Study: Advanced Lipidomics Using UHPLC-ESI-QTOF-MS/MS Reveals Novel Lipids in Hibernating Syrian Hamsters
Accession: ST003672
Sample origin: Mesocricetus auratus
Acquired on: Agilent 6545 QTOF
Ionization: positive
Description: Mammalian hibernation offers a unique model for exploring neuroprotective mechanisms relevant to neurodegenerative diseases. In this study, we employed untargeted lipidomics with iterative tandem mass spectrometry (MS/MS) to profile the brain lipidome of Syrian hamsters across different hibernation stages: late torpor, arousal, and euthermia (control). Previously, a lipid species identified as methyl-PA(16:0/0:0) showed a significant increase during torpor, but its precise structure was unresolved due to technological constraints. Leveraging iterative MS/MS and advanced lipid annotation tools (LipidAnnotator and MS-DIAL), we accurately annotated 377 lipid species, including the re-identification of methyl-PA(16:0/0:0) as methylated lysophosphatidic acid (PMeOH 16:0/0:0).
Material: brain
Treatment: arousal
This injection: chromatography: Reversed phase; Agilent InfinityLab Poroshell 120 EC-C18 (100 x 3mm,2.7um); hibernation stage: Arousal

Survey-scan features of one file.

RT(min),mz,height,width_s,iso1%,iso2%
17.70,476.307,2.3e3,473,-,-
17.71,171.157,2.2e3,368,-,-
17.73,138.091,7.7e2,25,-,-
17.75,140.143,1.2e3,88,-,-
17.76,588.985,1.1e3,305,-,-
17.76,226.993,1.1e3,10,-,-
17.78,284.993,2.2e3,342,-,-
17.80,313.024,1.0e3,329,-,-
17.85,256.998,1.7e3,337,-,-
17.86,977.921,1.7e3,15,64,-
17.86,393.008,9.8e2,272,-,-
17.90,505.386,4.0e3,368,37,-
17.90,117.147,9.2e2,73,-,-
17.91,882.977,7.2e2,235,-,-
17.93,591.023,1.2e3,333,-,-
17.93,365.105,9.3e2,111,-,-
17.93,449.035,7.9e2,68,-,-
17.95,186.995,3.0e3,361,-,-
17.95,546.997,2.8e3,299,-,-
17.95,768.986,1.3e3,295,-,-
17.95,644.995,1.3e3,320,-,-
17.95,184.979,1.3e3,19,-,-
17.95,686.982,1.1e3,322,-,-
17.96,448.999,3.7e3,135,-,-
17.96,531.002,3.3e3,19,17,-
17.96,433.005,3.2e3,6,-,-
17.96,101.107,2.5e3,368,-,-
17.96,405.010,2.2e3,259,-,-
17.96,572.991,2.2e3,18,-,-
17.96,351.002,2.1e3,12,-,-
17.96,515.007,1.9e3,7,-,-
17.96,556.996,1.8e3,5,-,-
17.96,654.993,1.8e3,6,-,-
17.96,670.988,1.7e3,18,-,-
17.96,752.991,1.6e3,12,-,-
17.96,736.996,1.3e3,5,-,-
17.96,226.989,1.1e3,11,-,-
17.96,366.996,9.9e2,306,-,-
17.96,477.031,8.0e2,150,-,-
17.98,228.984,2.4e3,303,-,-
